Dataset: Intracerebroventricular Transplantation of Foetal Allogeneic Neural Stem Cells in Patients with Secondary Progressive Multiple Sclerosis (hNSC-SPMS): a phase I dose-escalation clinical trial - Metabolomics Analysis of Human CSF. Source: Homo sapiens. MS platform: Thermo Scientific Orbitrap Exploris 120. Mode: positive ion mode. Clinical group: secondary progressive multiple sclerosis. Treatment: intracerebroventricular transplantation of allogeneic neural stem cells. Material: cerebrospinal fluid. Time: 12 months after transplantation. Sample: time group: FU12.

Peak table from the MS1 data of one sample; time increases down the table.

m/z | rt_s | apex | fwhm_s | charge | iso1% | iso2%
105.0425 | 226 | 1.2e5 | 3 | - | - | -
383.2041 | 226 | 1.1e5 | 2 | - | - | -
582.2081 | 226 | 5.8e4 | 2 | - | - | -
320.8639 | 226 | 5.6e4 | 1 | - | - | -
406.9526 | 226 | 5.6e4 | 2 | - | - | -
307.1880 | 226 | 4.8e4 | 2 | - | - | -
536.1655 | 226 | 3.4e5 | 3 | 1 | 44 | 29
69.0446 | 226 | 3.3e5 | 3 | - | - | -
541.1212 | 226 | 2.4e5 | 3 | 1 | 39 | -
135.0029 | 226 | 2.1e5 | 3 | - | - | -
261.1309 | 226 | 1.1e5 | 4 | - | - | -
367.2455 | 226 | 1.0e5 | 3 | - | - | -
319.2243 | 226 | 7.4e4 | 3 | - | - | -
252.8763 | 226 | 5.8e4 | 1 | - | - | -
524.8262 | 226 | 5.6e4 | 1 | - | - | -
448.2909 | 226 | 4.3e4 | 2 | - | - | -
472.9022 | 227 | 7.6e5 | 2 | 1 | 8 | -
420.8851 | 227 | 5.4e5 | 1 | - | - | -
707.1695 | 227 | 5.1e5 | 4 | 1 | 54 | 39
488.8726 | 227 | 4.8e5 | 2 | - | - | -
556.8602 | 227 | 4.4e5 | 1 | - | - | -
676.8646 | 227 | 3.1e5 | 2 | - | - | -
422.8820 | 227 | 2.2e5 | 1 | - | - | -
760.8230 | 227 | 2.2e5 | 1 | - | - | -
411.0938 | 227 | 1.9e5 | 3 | 1 | 24 | -
270.9777 | 227 | 1.5e5 | 2 | - | - | -
490.8695 | 227 | 1.5e5 | 1 | - | - | -
354.8947 | 227 | 1.5e5 | 1 | - | - | -
284.9102 | 227 | 1.3e5 | 2 | - | - | -
217.1046 | 227 | 1.2e5 | 6 | - | - | -
353.2664 | 227 | 1.1e5 | 3 | - | - | -
626.8444 | 227 | 1.1e5 | 1 | - | - | -
812.8393 | 227 | 1.0e5 | 2 | - | - | -
833.6512 | 227 | 9.0e4 | 2 | - | - | -
762.8200 | 227 | 7.8e4 | 1 | - | - | -
855.2075 | 227 | 7.7e4 | 2 | 1 | 48 | -
830.8080 | 227 | 7.0e4 | 1 | - | - | -
291.1931 | 227 | 6.7e4 | 2 | - | - | -
321.2400 | 227 | 6.3e4 | 3 | - | - | -
365.1935 | 227 | 5.7e4 | 2 | - | - | -
474.9401 | 227 | 5.3e4 | 2 | - | - | -
592.2639 | 227 | 5.2e4 | 1 | - | - | -
845.1120 | 227 | 4.6e4 | 3 | - | - | -
618.2988 | 227 | 4.4e4 | 2 | - | - | -
616.1407 | 227 | 3.9e4 | 2 | - | - | -
744.8524 | 227 | 3.9e5 | 2 | - | - | -
352.8976 | 227 | 3.7e5 | 2 | - | - | -
804.8446 | 227 | 3.2e5 | 1 | - | - | -
624.8477 | 227 | 2.9e5 | 1 | - | - | -
218.9197 | 227 | 2.6e5 | 2 | - | - | -
974.8141 | 227 | 2.5e5 | 1 | - | - | -
692.8349 | 227 | 2.5e5 | 1 | - | - | -
610.1846 | 227 | 2.4e5 | 4 | 1 | 49 | 40
880.8266 | 227 | 2.4e5 | 1 | - | - | -
590.2673 | 227 | 1.7e5 | 3 | - | - | -
948.8139 | 227 | 1.5e5 | 2 | - | - | -
558.8566 | 227 | 1.4e5 | 1 | - | - | -
828.8106 | 227 | 1.4e5 | 1 | - | - | -
80.9479 | 227 | 1.4e5 | 1 | - | - | -
927.8197 | 227 | 1.2e5 | 1 | - | - | -
896.7971 | 227 | 1.1e5 | 1 | - | - | -
961.8139 | 227 | 1.1e5 | 1 | - | - | -
694.8318 | 227 | 1.0e5 | 2 | - | - | -
293.2087 | 227 | 9.6e4 | 2 | - | - | -
907.3275 | 227 | 9.1e4 | 1 | 2 | 131 | -
833.8240 | 227 | 8.7e4 | 1 | - | - | -
817.2795 | 227 | 8.6e4 | 3 | 1 | 71 | 54
854.8259 | 227 | 7.0e4 | 2 | - | - | -
872.8319 | 227 | 3.0e5 | 1 | 1 | 20 | -
940.8199 | 227 | 2.5e5 | 1 | - | - | -
84.0809 | 227 | 2.3e5 | 2 | - | - | -
893.8269 | 227 | 1.9e5 | 1 | - | - | -
825.8400 | 227 | 1.8e5 | 1 | - | - | -
859.8334 | 227 | 1.5e5 | 1 | - | - | -
791.8459 | 227 | 1.5e5 | 1 | - | - | -
693.1175 | 227 | 1.1e5 | 2 | - | - | -
84.0445 | 227 | 1.1e5 | 1 | - | - | -
757.8516 | 227 | 9.7e4 | 1 | - | - | -
704.8688 | 227 | 8.6e4 | 2 | - | - | -
253.2162 | 227 | 8.0e4 | 1 | - | - | -
813.6195 | 227 | 5.7e4 | 2 | - | - | -
835.6024 | 227 | 4.3e4 | 1 | - | - | -
781.5561 | 227 | 4.1e4 | 2 | - | - | -
945.2002 | 227 | 6.0e5 | 1 | 1 | 75 | 84
88.1122 | 227 | 3.5e5 | 3 | - | - | -
413.8849 | 227 | 2.4e5 | 1 | - | - | -
118.1228 | 227 | 2.2e5 | 1 | - | - | -
242.9256 | 227 | 2.1e5 | 1 | - | - | -
345.8975 | 227 | 1.9e5 | 2 | - | - | -
317.9027 | 227 | 1.5e5 | 1 | - | - | -
249.9153 | 227 | 1.5e5 | 1 | - | - | -
248.1639 | 227 | 1.4e5 | 1 | - | - | -
631.1928 | 227 | 1.4e5 | 2 | - | - | -
810.5996 | 227 | 1.4e5 | 2 | - | - | -
549.8603 | 227 | 1.1e5 | 2 | - | - | -
127.0390 | 227 | 9.5e4 | 1 | - | - | -
114.0735 | 227 | 8.5e4 | 1 | - | - | -
649.1246 | 228 | 6.5e5 | 1 | 1 | 53 | 43
559.0745 | 228 | 6.4e5 | 2 | 1 | 43 | 36
230.1400 | 228 | 6.2e5 | 1 | - | - | -
105.9536 | 228 | 4.7e5 | 2 | - | - | -
130.1592 | 228 | 3.4e5 | 2 | - | - | -
145.9794 | 228 | 3.2e5 | 1 | - | - | -
644.8315 | 228 | 2.9e5 | 1 | - | - | -
213.1417 | 228 | 2.7e5 | 1 | - | - | -
611.1972 | 228 | 2.3e5 | 1 | - | - | -
575.1057 | 228 | 2.0e5 | 1 | - | - | -
156.9902 | 228 | 7.4e5 | 1 | - | - | -
209.9460 | 228 | 5.4e5 | 1 | - | - | -
200.9724 | 228 | 3.5e5 | 10 | - | - | -
354.9321 | 228 | 3.5e5 | 4 | - | - | -
131.0332 | 228 | 3.0e5 | 4 | - | - | -
83.0375 | 228 | 2.5e5 | 2 | - | - | -
168.9194 | 228 | 2.3e5 | 2 | - | - | -
314.8498 | 228 | 2.3e5 | 3 | - | - | -
101.0103 | 228 | 2.2e5 | 1 | - | - | -
95.0440 | 228 | 7.7e5 | 1 | - | - | -
101.5090 | 228 | 7.2e5 | 2 | - | - | -
167.9864 | 228 | 7.1e5 | 2 | - | - | -
119.5280 | 228 | 5.5e5 | 3 | - | - | -
433.7713 | 228 | 5.1e5 | 3 | 2 | 47 | -
133.0330 | 228 | 5.1e5 | 1 | - | - | -
113.5185 | 228 | 5.0e5 | 2 | - | - | -
123.0405 | 228 | 4.9e5 | 1 | - | - | -
291.8847 | 228 | 4.3e5 | 1 | - | - | -
145.9544 | 228 | 4.2e5 | 2 | - | - | -
187.9999 | 228 | 4.2e5 | 1 | - | - | -
421.7716 | 228 | 3.9e5 | 3 | 2 | 64 | -
143.9810 | 228 | 3.9e5 | 3 | - | - | -
112.5167 | 228 | 3.4e5 | 2 | - | - | -
408.0659 | 228 | 3.4e5 | 2 | - | - | -
83.5359 | 228 | 3.3e5 | 1 | - | - | -
355.8763 | 228 | 3.2e5 | 2 | - | - | -
181.0145 | 228 | 3.0e5 | 2 | - | - | -
69.9937 | 228 | 3.0e5 | 2 | - | - | -
228.0076 | 228 | 2.8e5 | 1 | - | - | -
255.9389 | 228 | 2.4e5 | 1 | - | - | -
211.0104 | 228 | 2.3e5 | 2 | - | - | -
307.8996 | 228 | 2.3e5 | 2 | - | - | -
407.3456 | 228 | 1.9e5 | 2 | - | - | -
128.0193 | 228 | 1.8e5 | 1 | - | - | -
313.9288 | 228 | 1.7e5 | 6 | - | - | -
226.0121 | 228 | 6.7e5 | 2 | - | - | -
521.1184 | 228 | 5.3e5 | 3 | 1 | 39 | 22
271.9164 | 228 | 5.2e5 | 2 | - | - | -
142.9912 | 228 | 5.2e5 | 2 | - | - | -
326.9202 | 228 | 5.0e5 | 4 | - | - | -
91.0060 | 228 | 4.8e5 | 2 | - | - | -
115.5154 | 228 | 4.6e5 | 1 | - | - | -
203.0218 | 228 | 4.6e5 | 4 | - | - | -
91.0087 | 228 | 4.4e5 | 2 | - | - | -
117.9596 | 228 | 4.3e5 | 3 | - | - | -
118.0294 | 228 | 4.2e5 | 2 | - | - | -
157.9738 | 228 | 4.0e5 | 4 | - | - | -
407.5667 | 228 | 4.0e5 | 2 | - | - | -
133.5300 | 228 | 3.9e5 | 2 | - | - | -
185.9969 | 228 | 3.1e5 | 3 | - | - | -
78.9990 | 228 | 3.0e5 | 3 | - | - | -
420.7914 | 228 | 2.9e5 | 2 | - | - | -
70.0126 | 228 | 2.8e5 | 2 | - | - | -
143.9969 | 228 | 2.7e5 | 2 | - | - | -
204.0203 | 228 | 2.7e5 | 2 | - | - | -
157.9885 | 228 | 2.7e5 | 3 | - | - | -
120.0256 | 228 | 2.6e5 | 3 | - | - | -
407.2496 | 228 | 2.6e5 | 2 | - | - | -
120.5258 | 228 | 2.6e5 | 3 | - | - | -
187.9812 | 228 | 2.0e5 | 3 | - | - | -
413.2665 | 228 | 2.0e5 | 4 | - | - | -
208.0152 | 228 | 1.9e5 | 2 | - | - | -
163.4909 | 228 | 1.7e5 | 4 | - | - | -
409.8200 | 228 | 1.7e5 | 2 | - | - | -
133.9747 | 228 | 1.6e5 | 5 | - | - | -
758.5698 | 228 | 1.4e5 | 3 | - | - | -
147.9705 | 228 | 1.4e5 | 1 | - | - | -
812.6170 | 228 | 1.3e5 | 3 | - | - | -
224.0117 | 229 | 6.7e5 | 4 | - | - | -
154.4857 | 229 | 5.4e5 | 2 | - | - | -
104.0090 | 229 | 4.7e5 | 1 | - | - | -
139.0410 | 229 | 4.2e5 | 4 | - | - | -
130.0349 | 229 | 4.0e5 | 2 | - | - | -
215.0083 | 229 | 3.8e5 | 2 | - | - | -
101.0118 | 229 | 3.5e5 | 1 | - | - | -
155.9874 | 229 | 3.4e5 | 5 | - | - | -
108.5178 | 229 | 3.4e5 | 3 | - | - | -
113.5280 | 229 | 3.2e5 | 2 | - | - | -
95.0042 | 229 | 2.8e5 | 2 | - | - | -
169.0059 | 229 | 2.7e5 | 3 | - | - | -
81.9960 | 229 | 2.5e5 | 1 | - | - | -
420.7636 | 229 | 2.5e5 | 2 | - | - | -
114.5584 | 229 | 2.5e5 | 3 | - | - | -
91.0277 | 229 | 2.4e5 | 2 | - | - | -
261.4652 | 229 | 2.2e5 | 2 | - | - | -
234.4596 | 229 | 2.0e5 | 2 | - | - | -
157.0059 | 229 | 2.0e5 | 4 | - | - | -
119.5157 | 229 | 1.6e5 | 6 | - | - | -
249.9572 | 229 | 1.6e5 | 3 | - | - | -
179.9855 | 229 | 1.5e5 | 3 | - | - | -
227.9436 | 229 | 1.4e5 | 3 | - | - | -
283.2633 | 229 | 1.1e5 | 2 | - | - | -
114.5189 | 229 | 7.8e5 | 2 | - | - | -
115.5163 | 229 | 7.8e5 | 2 | - | - | -
297.8798 | 229 | 7.6e5 | 2 | - | - | -
131.0350 | 229 | 7.3e5 | 1 | - | - | -
130.9583 | 229 | 7.2e5 | 2 | - | - | -
433.2977 | 229 | 6.8e5 | 3 | 2 | 58 | -
95.0030 | 229 | 6.4e5 | 2 | - | - | -
108.0231 | 229 | 6.0e5 | 5 | - | - | -
213.0113 | 229 | 5.9e5 | 2 | - | - | -
121.9580 | 229 | 5.9e5 | 2 | - | - | -
158.9861 | 229 | 5.5e5 | 6 | - | - | -
299.8788 | 229 | 5.3e5 | 2 | - | - | -
175.4918 | 229 | 4.8e5 | 4 | - | - | -
162.9844 | 229 | 4.4e5 | 2 | - | - | -
313.8937 | 229 | 4.3e5 | 2 | - | - | -
169.9603 | 229 | 4.1e5 | 2 | - | - | -
116.5167 | 229 | 3.8e5 | 1 | - | - | -
333.5476 | 229 | 3.4e5 | 2 | - | - | -
630.1925 | 229 | 3.3e5 | 6 | - | - | -
119.5139 | 229 | 3.2e5 | 3 | - | - | -
246.8624 | 229 | 3.1e5 | 4 | - | - | -
172.9774 | 229 | 2.8e5 | 6 | - | - | -
96.0036 | 229 | 2.6e5 | 2 | - | - | -
134.9540 | 229 | 2.6e5 | 2 | - | - | -
161.9952 | 229 | 2.6e5 | 3 | - | - | -
239.2369 | 229 | 2.5e5 | 7 | - | - | -
408.5660 | 229 | 2.3e5 | 2 | - | - | -
217.0070 | 229 | 2.2e5 | 2 | - | - | -
155.9745 | 229 | 2.0e5 | 7 | - | - | -
222.0324 | 229 | 2.0e5 | 2 | - | - | -
297.0367 | 229 | 1.9e5 | 5 | - | - | -
317.8895 | 229 | 1.9e5 | 2 | - | - | -
221.9940 | 229 | 1.7e5 | 4 | - | - | -
100.9320 | 229 | 1.6e5 | 4 | - | - | -
312.9431 | 229 | 1.5e5 | 2 | - | - | -
441.8113 | 229 | 1.5e5 | 2 | - | - | -
69.4945 | 229 | 1.4e5 | 3 | - | - | -
108.5234 | 229 | 1.1e5 | 3 | - | - | -
200.0004 | 229 | 7.3e5 | 4 | - | - | -
285.8935 | 229 | 6.8e5 | 4 | - | - | -
296.0379 | 229 | 6.4e5 | 5 | - | - | -
142.9591 | 229 | 6.0e5 | 4 | - | - | -
119.0294 | 229 | 5.9e5 | 3 | - | - | -
420.2898 | 229 | 5.6e5 | 2 | - | - | -
434.8074 | 229 | 5.4e5 | 2 | 2 | 40 | -
104.0082 | 229 | 4.3e5 | 2 | - | - | -
407.0663 | 229 | 4.0e5 | 2 | - | - | -
123.9549 | 229 | 3.7e5 | 3 | - | - | -
132.9552 | 229 | 3.6e5 | 3 | - | - | -
122.9640 | 229 | 3.2e5 | 4 | - | - | -
72.9907 | 229 | 3.0e5 | 2 | - | - | -
125.9537 | 229 | 2.9e5 | 2 | - | - | -
107.5176 | 229 | 2.7e5 | 5 | - | - | -
67.9959 | 229 | 2.5e5 | 5 | - | - | -
123.5233 | 229 | 2.4e5 | 2 | - | - | -
164.9813 | 229 | 2.2e5 | 4 | - | - | -
315.8905 | 229 | 2.2e5 | 2 | - | - | -
193.5040 | 229 | 1.9e5 | 3 | - | - | -
127.9795 | 229 | 1.7e5 | 4 | - | - | -
224.9918 | 229 | 1.7e5 | 6 | - | - | -
811.6694 | 229 | 1.7e5 | 4 | - | - | -
303.9042 | 229 | 1.7e5 | 4 | - | - | -
104.0305 | 229 | 1.4e5 | 1 | - | - | -
137.9875 | 230 | 6.8e5 | 5 | - | - | -
520.1391 | 230 | 5.8e5 | 19 | - | - | -
406.7480 | 230 | 5.1e5 | 3 | - | - | -
333.0474 | 230 | 4.3e5 | 4 | - | - | -
103.0110 | 230 | 4.1e5 | 2 | - | - | -
183.9823 | 230 | 3.7e5 | 5 | - | - | -
125.5356 | 230 | 3.0e5 | 3 | - | - | -
161.4944 | 230 | 2.9e5 | 3 | - | - | -
150.9958 | 230 | 2.8e5 | 6 | - | - | -
288.8926 | 230 | 2.8e5 | 5 | - | - | -
131.0217 | 230 | 2.3e5 | 6 | - | - | -
128.9509 | 230 | 2.2e5 | 5 | - | - | -
788.6172 | 230 | 1.6e5 | 4 | - | - | -
152.4890 | 230 | 1.4e5 | 2 | - | - | -
813.6839 | 230 | 1.3e5 | 2 | - | - | -
143.9628 | 230 | 1.2e5 | 2 | - | - | -
172.0055 | 230 | 7.4e5 | 5 | - | - | -
248.1476 | 230 | 5.0e5 | 3 | - | - | -
125.5296 | 230 | 4.2e5 | 5 | - | - | -
169.9773 | 230 | 4.1e5 | 3 | - | - | -
555.1764 | 230 | 3.6e5 | 35 | - | - | -
359.8187 | 230 | 3.5e5 | 4 | - | - | -
407.8198 | 230 | 3.2e5 | 4 | - | - | -
168.9986 | 230 | 3.2e5 | 4 | - | - | -
184.9893 | 230 | 3.0e5 | 1 | - | - | -
77.0012 | 230 | 2.6e5 | 3 | - | - | -
164.9939 | 230 | 2.6e5 | 2 | - | - | -
249.9390 | 230 | 2.5e5 | 5 | - | - | -
113.0294 | 230 | 2.5e5 | 4 | - | - | -
206.0180 | 230 | 2.3e5 | 3 | - | - | -
160.9725 | 230 | 2.3e5 | 4 | - | - | -
129.9791 | 230 | 2.2e5 | 6 | - | - | -
89.0028 | 230 | 1.8e5 | 5 | - | - | -
535.1704 | 230 | 1.6e5 | 10 | - | - | -
78.5003 | 230 | 1.5e5 | 4 | - | - | -
117.0279 | 230 | 1.2e5 | 2 | - | - | -
270.1060 | 230 | 1.1e5 | 2 | - | - | -
252.4006 | 230 | 1.1e5 | 2 | - | - | -
196.0168 | 230 | 7.3e5 | 4 | - | - | -
200.9957 | 230 | 5.0e5 | 5 | - | - | -
300.0550 | 230 | 4.2e5 | 2 | - | - | -
251.9347 | 230 | 3.1e5 | 4 | - | - | -
140.9513 | 230 | 2.3e5 | 5 | - | - | -
456.1682 | 230 | 2.1e5 | 6 | - | - | -
69.4951 | 230 | 1.8e5 | 2 | - | - | -
193.9798 | 230 | 1.4e5 | 2 | - | - | -
150.9881 | 230 | 1.3e5 | 5 | - | - | -
105.0164 | 230 | 5.3e5 | 4 | - | - | -
119.5230 | 230 | 4.9e5 | 5 | - | - | -
129.5357 | 230 | 3.9e5 | 4 | - | - | -
137.0375 | 230 | 3.7e5 | 5 | - | - | -
296.5381 | 230 | 3.6e5 | 3 | - | - | -
108.0151 | 230 | 2.8e5 | 6 | - | - | -
300.9205 | 230 | 2.7e5 | 4 | - | - | -
111.5301 | 230 | 2.3e5 | 2 | - | - | -
117.0244 | 230 | 2.1e5 | 5 | - | - | -
96.9608 | 230 | 2.0e5 | 2 | - | - | -
334.0462 | 230 | 2.0e5 | 5 | - | - | -
177.9812 | 230 | 1.9e5 | 6 | - | - | -
338.3419 | 230 | 1.8e5 | 8 | - | - | -
117.0261 | 230 | 1.5e5 | 4 | - | - | -
199.9489 | 230 | 1.5e5 | 2 | - | - | -
405.8244 | 230 | 1.5e5 | 4 | - | - | -
611.1687 | 230 | 1.3e5 | 9 | - | - | -
169.0018 | 230 | 1.2e5 | 4 | - | - | -
107.0200 | 231 | 7.0e5 | 4 | - | - | -
181.9959 | 231 | 4.2e5 | 5 | - | - | -
118.0165 | 231 | 2.1e5 | 2 | - | - | -
254.6452 | 231 | 1.6e5 | 2 | - | - | -
167.0128 | 231 | 4.5e5 | 4 | - | - | -
197.0008 | 231 | 2.1e5 | 4 | - | - | -
272.9139 | 231 | 2.0e5 | 2 | - | - | -
131.0234 | 231 | 1.8e5 | 4 | - | - | -
127.9722 | 231 | 1.7e5 | 6 | - | - | -
668.1774 | 231 | 1.7e5 | 9 | - | - | -
147.9704 | 231 | 1.6e5 | 3 | - | - | -
96.0111 | 231 | 1.5e5 | 6 | - | - | -
84.0809 | 231 | 1.3e5 | 11 | - | - | -
302.9161 | 231 | 4.9e5 | 5 | - | - | -
173.0301 | 231 | 4.5e5 | 12 | - | - | -
117.5301 | 231 | 3.9e5 | 5 | - | - | -
259.0286 | 231 | 3.9e5 | 5 | - | - | -
213.9462 | 231 | 3.4e5 | 5 | - | - | -
165.9829 | 231 | 3.1e5 | 6 | - | - | -
96.5149 | 231 | 2.6e5 | 5 | - | - | -
224.9885 | 231 | 2.4e5 | 5 | - | - | -
556.1727 | 231 | 2.0e5 | 40 | - | - | -
119.5174 | 231 | 1.5e5 | 4 | - | - | -
290.9129 | 231 | 1.3e5 | 2 | - | - | -
166.0041 | 231 | 1.3e5 | 3 | - | - | -
101.0117 | 231 | 1.2e5 | 5 | - | - | -
326.9372 | 231 | 1.1e5 | 1 | - | - | -
124.9776 | 231 | 7.0e4 | 1 | - | - | -
201.9910 | 231 | 3.3e5 | 6 | - | - | -
166.9905 | 231 | 2.2e5 | 4 | - | - | -
130.9790 | 231 | 1.2e5 | 2 | - | - | -
178.9907 | 232 | 6.5e5 | 7 | - | - | -
125.9643 | 232 | 2.8e5 | 6 | - | - | -
72.9371 | 232 | 1.6e5 | 6 | - | - | -
631.1933 | 232 | 1.4e5 | 2 | - | - | -
132.0037 | 232 | 2.5e5 | 11 | - | - | -
190.0714 | 232 | 1.2e5 | 18 | - | - | -
669.1744 | 232 | 1.0e5 | 2 | - | - | -
166.9907 | 232 | 2.0e5 | 4 | - | - | -
160.0055 | 232 | 1.3e5 | 2 | - | - | -
521.1357 | 233 | 3.6e5 | 21 | 1 | 37 | -
138.4800 | 233 | 4.0e5 | 4 | - | - | -
595.1375 | 233 | 9.9e4 | 4 | - | - | -
835.9189 | 233 | 1.9e5 | 3 | - | - | -
165.9941 | 233 | 1.4e5 | 6 | - | - | -
170.9610 | 233 | 1.0e5 | 1 | - | - | -
891.7799 | 233 | 3.0e5 | 4 | - | - | -
318.8866 | 233 | 2.8e5 | 5 | - | - | -
193.9891 | 233 | 2.6e5 | 5 | - | - | -
595.1559 | 233 | 1.7e5 | 21 | - | - | -
575.1056 | 233 | 1.3e5 | 14 | - | - | -
835.1079 | 234 | 2.9e5 | 2 | - | - | -
835.8562 | 234 | 2.8e5 | 6 | - | - | -
131.9299 | 234 | 2.1e5 | 2 | - | - | -
115.5220 | 234 | 1.8e5 | 3 | - | - | -
180.9505 | 234 | 9.3e4 | 4 | - | - | -
174.9534 | 234 | 4.6e5 | 3 | - | - | -
955.0490 | 234 | 3.9e5 | 2 | - | - | -
836.0436 | 234 | 2.9e5 | 2 | - | - | -
891.5803 | 234 | 2.8e5 | 3 | - | - | -
890.7143 | 234 | 2.4e5 | 4 | - | - | -
834.8567 | 234 | 2.3e5 | 3 | - | - | -
213.9829 | 234 | 1.8e5 | 3 | - | - | -
890.5799 | 234 | 1.8e5 | 4 | - | - | -
503.1078 | 234 | 8.9e4 | 4 | - | - | -
891.6469 | 234 | 3.2e5 | 4 | - | - | -
891.8471 | 234 | 2.5e5 | 3 | - | - | -
786.8660 | 234 | 2.0e5 | 1 | - | - | -
98.0161 | 234 | 1.9e5 | 3 | - | - | -
150.0142 | 234 | 3.0e5 | 16 | - | - | -
891.4464 | 234 | 2.9e5 | 2 | - | - | -
891.7132 | 234 | 2.7e5 | 2 | - | - | -
786.6884 | 234 | 2.5e5 | 1 | - | - | -
